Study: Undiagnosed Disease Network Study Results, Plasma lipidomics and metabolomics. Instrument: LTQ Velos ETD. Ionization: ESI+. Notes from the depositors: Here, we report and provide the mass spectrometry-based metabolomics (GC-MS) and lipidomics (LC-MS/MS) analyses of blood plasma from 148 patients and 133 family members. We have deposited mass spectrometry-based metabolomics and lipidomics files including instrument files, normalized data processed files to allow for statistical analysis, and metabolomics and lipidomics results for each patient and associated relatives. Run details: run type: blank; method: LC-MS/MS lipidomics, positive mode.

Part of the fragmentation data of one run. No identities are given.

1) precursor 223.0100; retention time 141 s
        Peak  mass/charge       height
======================================
           1      83.0111           72
           2      97.0976           49
           3     123.1055           46
           4     138.1107           55
           5     149.1510          161
           6     152.0730           66
           7     153.1074          123
           8     162.8431           66
           9     164.0147           75
          10     164.9343           75
          11     166.9998           83
          12     177.0407           67
          13     187.1451           73
          14     195.0304           68
          15     205.2359          999
          16     206.2259           79

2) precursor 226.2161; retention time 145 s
        Peak  mass/charge       height
======================================
           1     127.0462           51
           2     138.1719           44
           3     140.1355          186
           4     141.1690          140
           5     142.0359           44
           6     166.1308          268
           7     168.1689           69
           8     169.9960           49
           9     181.9470           76
          10     184.1945           82
          11     198.2268           49
          12     208.2100          999

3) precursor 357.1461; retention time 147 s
        Peak  mass/charge       height
======================================
           1      97.1053          107
           2     127.1457          121
           3     180.1132          115
           4     214.9439          199
           5     225.1896          173
           6     230.2621          364
           7     247.2054          178
           8     247.8552          275
           9     257.1823          291
          10     261.1934          231
          11     271.2190          166
          12     279.2577          228
          13     280.1135          232
          14     283.1619          360
          15     295.2856          547
          16     297.2112          376
          17     298.7138          285
          18     299.3661          172
          19     314.3589          103
          20     329.2903          327
          21     338.3585          258
          22     339.2864          894
          23     340.4071          999

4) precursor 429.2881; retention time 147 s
        Peak  mass/charge       height
======================================
           1      98.9838          945
           2     107.9236           62
           3     123.0420           57
           4     134.8372           60
           5     149.0449           70
           6     208.9526          432
           7     341.0162          271
           8     344.1368          148
           9     359.0283          215
          10     360.4237           51
          11     371.1620          999

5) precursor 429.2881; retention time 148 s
        Peak  mass/charge       height
======================================
           1     117.0823          679
           2     209.0591           66
           3     274.2076           56
           4     310.9871           41
           5     318.9261          837
           6     319.9004           70
           7     331.2069           66
           8     341.0500          359
           9     342.0889           45
          10     344.2278          106
          11     355.1274           41
          12     359.1427           57
          13     369.0155          224
          14     371.2577          999
          15     372.2786          117
          16     387.1570           48
          17     393.4135           80
          18     411.2685          243
          19     412.2151           58
          20     413.6920           45

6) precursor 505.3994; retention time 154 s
        Peak  mass/charge       height
======================================
           1     129.0177          194
           2     145.0269           67
           3     149.0982          101
           4     283.2777          113
           5     303.1804          115
           6     328.9580           92
           7     330.6514          167
           8     333.1926          195
           9     343.3293           90
          10     363.1501          175
          11     371.3294          259
          12     387.1367          242
          13     390.3000           96
          14     419.7439          158
          15     420.9395          262
          16     421.6612           80
          17     423.0358          999
          18     437.0728           60
          19     446.9136          679
          20     447.5381           89
          21     448.9713          130
          22     459.0377          205
          23     460.9932          654
          24     462.8335          198
          25     464.8716           68
          26     468.9053          215
          27     471.9896          165
          28     473.1370          269
          29     478.4462          225
          30     479.2196          498
          31     480.1386          234
          32     487.2704          686
          33     488.1862          209
          34     489.0956          121
          35     491.0686          134
          36     497.4820          444

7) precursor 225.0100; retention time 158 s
        Peak  mass/charge       height
======================================
           1     136.9942           50
           2     141.1078           56
           3     155.1056           52
           4     165.0945          236
           5     166.1863          128
           6     167.0325          232
           7     193.1924          147
           8     207.1307          999
           9     208.1668           47

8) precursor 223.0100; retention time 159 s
        Peak  mass/charge       height
======================================
           1     128.9403           62
           2     135.1665          149
           3     137.1104           66
           4     147.1260           95
           5     159.0600          138
           6     163.1702          267
           7     165.0845          862
           8     176.9819          139
           9     181.1125          107
          10     183.0994           87
          11     187.0646          149
          12     191.1842           61
          13     205.0281          999
          14     206.1496          186
          15     208.9574           50

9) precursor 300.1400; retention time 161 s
        Peak  mass/charge       height
======================================
           1     111.1407           49
           2     144.0754          149
           3     197.1067           62
           4     200.0499           44
           5     215.0300           50
           6     218.0048          117
           7     218.9683           62
           8     225.2260           58
           9     227.2434           64
          10     239.8228          118
          11     240.9844          205
          12     256.0415           75
          13     272.1214           41
          14     282.2939          504
          15     283.2337          999

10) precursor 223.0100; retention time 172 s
        Peak  mass/charge       height
======================================
           1     111.1452           84
           2     123.1165           75
           3     135.1746           72
           4     149.0527           73
           5     163.1813          747
           6     165.0896          868
           7     166.1430          181
           8     167.1808          276
           9     177.1521           52
          10     179.1858           89
          11     181.0912          485
          12     187.1337          141
          13     196.9279          100
          14     200.2414           50
          15     205.1959          999
          16     207.0398           69

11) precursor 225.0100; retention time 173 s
        Peak  mass/charge       height
======================================
           1      97.0559           81
           2     107.0899           45
           3     155.0681          179
           4     167.1607          219
           5     175.8733          104
           6     183.0905           94
           7     183.9449           88
           8     207.1471          999
           9     208.1543          216

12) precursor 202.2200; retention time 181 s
        Peak  mass/charge       height
======================================
           1     142.1116          492
           2     155.0795           48
           3     160.0393           48
           4     161.0538           48
           5     162.1011           56
           6     184.1332          999
           7     185.1599          255

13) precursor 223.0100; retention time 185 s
        Peak  mass/charge       height
======================================
           1     137.1738           73
           2     139.1472          134
           3     149.0808          106
           4     159.0697           47
           5     164.1413          108
           6     165.0493          423
           7     177.1410          275
           8     187.1698          192
           9     196.9220           79
          10     199.0748           62
          11     204.0317          107
          12     205.1910          999
          13     206.1576          160

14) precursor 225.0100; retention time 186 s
        Peak  mass/charge       height
======================================
           1     129.1328           45
           2     140.1695           95
           3     142.1739           70
           4     152.9290           71
           5     164.0955           51
           6     167.1445          427
           7     173.0950           62
           8     178.1423          102
           9     207.2087          999
          10     209.2027           51

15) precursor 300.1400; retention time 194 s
        Peak  mass/charge       height
======================================
           1     115.1275           52
           2     139.0584           95
           3     145.1841           50
           4     169.7945           50
           5     218.9325          129
           6     225.1217           57
           7     227.2408          211
           8     241.0555          203
           9     252.0292           78
          10     255.9826          158
          11     256.9394           73
          12     259.8119           96
          13     276.9471          113
          14     282.1866          999
          15     283.2260          989
          16     283.9461          133
          17     292.0973           67

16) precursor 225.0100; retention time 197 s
        Peak  mass/charge       height
======================================
           1     105.0873           80
           2     114.1024           73
           3     123.8616           78
           4     125.1632          137
           5     154.9292           63
           6     167.1109          362
           7     168.1814           96
           8     189.2218           60
           9     193.1129          108
          10     207.0905          999
          11     208.1769          391

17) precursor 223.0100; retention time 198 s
        Peak  mass/charge       height
======================================
           1     111.0936          180
           2     125.1604           55
           3     137.0264          180
           4     141.0555           64
           5     149.1212          188
           6     151.1926          121
           7     153.1664           65
           8     165.0029          405
           9     165.9184          112
          10     167.1807           74
          11     177.1030          160
          12     195.1953          170
          13     205.2080          999
          14     206.2570          127
          15     209.0189           72

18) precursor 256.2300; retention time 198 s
        Peak  mass/charge       height
======================================
           1      98.9749           45
           2     141.1272           24
           3     143.1429          316
           4     168.1389           14
           5     169.1223           15
           6     214.9536           32
           7     238.2164          287
           8     256.2268          999

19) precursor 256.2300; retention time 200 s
        Peak  mass/charge       height
======================================
           1     143.0691          321
           2     238.1831          999
           3     239.1551           66

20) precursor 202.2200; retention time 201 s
        Peak  mass/charge       height
======================================
           1     142.0211          364
           2     143.0848           79
           3     144.0100           66
           4     160.0577           59
           5     184.2085          999
           6     185.2029           44

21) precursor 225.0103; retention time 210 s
        Peak  mass/charge       height
======================================
           1      93.0313           66
           2      95.0602           47
           3      99.0161           52
           4     119.0984           82
           5     125.0642           46
           6     128.1653           42
           7     154.1911           49
           8     163.0506           56
           9     167.0538          135
          10     167.9930           52
          11     169.0009           87
          12     179.2099          220
          13     189.2381          306
          14     189.8395          200
          15     197.1108          114
          16     206.1901           57
          17     207.2120          999
          18     208.2468          167

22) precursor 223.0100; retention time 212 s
        Peak  mass/charge       height
======================================
           1     121.1288          223
           2     123.1338          173
           3     125.0516           71
           4     149.1030          272
           5     150.1591           75
           6     163.1562          379
           7     165.0824          479
           8     178.8650           43
           9     191.1274           43
          10     196.9402           77
          11     203.7835           40
          12     205.1299          999
          13     206.8091           67

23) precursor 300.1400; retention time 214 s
        Peak  mass/charge       height
======================================
           1     125.1231           78
           2     142.1063          106
           3     165.0957           42
           4     184.1266           88
           5     195.2004           45
           6     214.9564          147
           7     240.0979           78
           8     241.1698          168
           9     242.2030           53
          10     242.8249           44
          11     254.2050           53
          12     256.0049          143
          13     265.2824           40
          14     268.3025           43
          15     274.9785          115
          16     282.1462          135
          17     283.2076          999

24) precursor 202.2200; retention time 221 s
        Peak  mass/charge       height
======================================
           1     143.1280           72
           2     160.1396           56
           3     160.9140          180
           4     184.2384          999
           5     185.0713           42

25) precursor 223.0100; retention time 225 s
        Peak  mass/charge       height
======================================
           1     127.1499           59
           2     138.0867           87
           3     165.0572          262
           4     205.1686          999
           5     205.8660           55

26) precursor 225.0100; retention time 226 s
        Peak  mass/charge       height
======================================
           1      71.0961          113
           2     111.1464          142
           3     123.1236          183
           4     127.1451          226
           5     137.1674          130
           6     147.1240          396
           7     153.8119          309
           8     161.1922           89
           9     162.1089          130
          10     165.1774          999
          11     167.1159          513
          12     189.2155          877
          13     197.1924          337
          14     209.0398          307

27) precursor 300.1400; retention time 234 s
        Peak  mass/charge       height
======================================
           1     164.8601           62
           2     215.1266           49
           3     240.2194          149
           4     241.1811           95
           5     258.1086           55
           6     264.2294          117
           7     265.1700           62
           8     282.1183          280
           9     283.1470          999

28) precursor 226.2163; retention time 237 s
        Peak  mass/charge       height
======================================
           1      72.0959          413
           2      97.1324           85
           3     136.0955           82
           4     138.1626           85
           5     140.1551          262
           6     141.1429          436
           7     154.0927          119
           8     165.1298           75
           9     168.1649           54
          10     180.2043           66
          11     181.1513           74
          12     184.1288          155
          13     194.0007          110
          14     208.1870          999
          15     209.1723          398

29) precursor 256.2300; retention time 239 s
        Peak  mass/charge       height
======================================
           1      98.9748           51
           2     141.1270           27
           3     143.1428          328
           4     156.1375           15
           5     168.1392           14
           6     172.1684           13
           7     214.9524           35
           8     228.2329           14
           9     238.2162          277
          10     256.2267          999

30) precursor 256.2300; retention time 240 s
        Peak  mass/charge       height
======================================
           1      88.0854          280
           2     141.1258           53
           3     143.1437          394
           4     228.1789           49
           5     238.1506          999
           6     239.2296           74
